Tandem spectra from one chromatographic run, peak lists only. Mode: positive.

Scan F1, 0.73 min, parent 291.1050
low abundance (0-8%): 131.0187	115.0369
less abundant (8-33%): 157.0346	229.0192	103.0243	201.0244	173.0293	129.0397	273.0091
abundant (33-100%): 291.1052

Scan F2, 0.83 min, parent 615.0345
abundant (33-100%): 404.9974	205.0018	248.9916	143.0016	423.0080	161.0121	186.9913	267.0021	223.0124	124.9911

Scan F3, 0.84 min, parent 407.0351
low abundance (0-8%): 257.0504	211.0453	189.0246	301.0403
less abundant (8-33%): 195.0500	145.0344	213.0606	239.0399	185.0659
abundant (33-100%): 215.0161

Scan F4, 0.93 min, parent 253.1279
low abundance (0-8%): 99.0445	235.1152	91.0395	81.0340
less abundant (8-33%): 127.0390	97.0288	145.0494	109.0286
abundant (33-100%): 85.0289	253.1261

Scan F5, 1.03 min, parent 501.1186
less abundant (8-33%): 103.0134	237.0344	177.0133	207.0241	241.0290	145.0234
abundant (33-100%): 147.0028	381.0765	441.0974	501.1162

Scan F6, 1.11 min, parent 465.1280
less abundant (8-33%): 158.9958	359.1016	465.1222	209.0487	257.0703	98.9760	227.0588
abundant (33-100%): 317.0905	299.0799	419.1216

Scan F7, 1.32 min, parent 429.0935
low abundance (0-8%): 229.1013	237.0000	118.9717	120.9874	132.9872
less abundant (8-33%): 147.0392	191.0290	175.0340
abundant (33-100%): 237.0342	161.0184

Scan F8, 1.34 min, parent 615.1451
less abundant (8-33%): 190.9861	132.9807	147.0329	267.0387	129.0224
abundant (33-100%): 249.0279	307.0326	208.9967	423.0839	150.9913

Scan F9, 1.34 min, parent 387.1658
low abundance (0-8%): 119.0493	207.0648	165.0543	207.0985	189.0546
less abundant (8-33%): 147.0440	175.0389	193.0495
abundant (33-100%): 387.1623	203.0524

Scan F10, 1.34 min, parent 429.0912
low abundance (0-8%): 175.0339	236.9999	229.1013	118.9717	120.9873	132.9872
less abundant (8-33%): 191.0290	147.0391
abundant (33-100%): 237.0342	161.0184

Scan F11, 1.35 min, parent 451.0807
low abundance (0-8%): 120.9873	201.0107	187.0316
less abundant (8-33%): 197.0159	161.0182	237.0340	269.0933	215.0525	154.9688
abundant (33-100%): 259.0162

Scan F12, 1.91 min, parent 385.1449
low abundance (0-8%): 253.0754	252.0739	154.9089	308.1888	274.7110	279.2946	168.1586	246.9931
abundant (33-100%): 385.1462	203.0524

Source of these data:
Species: Stachytarpheta cayennensis
Mass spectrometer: Q Exactive
Material: plant
Extract: methanol-water (4:1)
Latitude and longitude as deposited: 21.63 N, 158.04 W
Method: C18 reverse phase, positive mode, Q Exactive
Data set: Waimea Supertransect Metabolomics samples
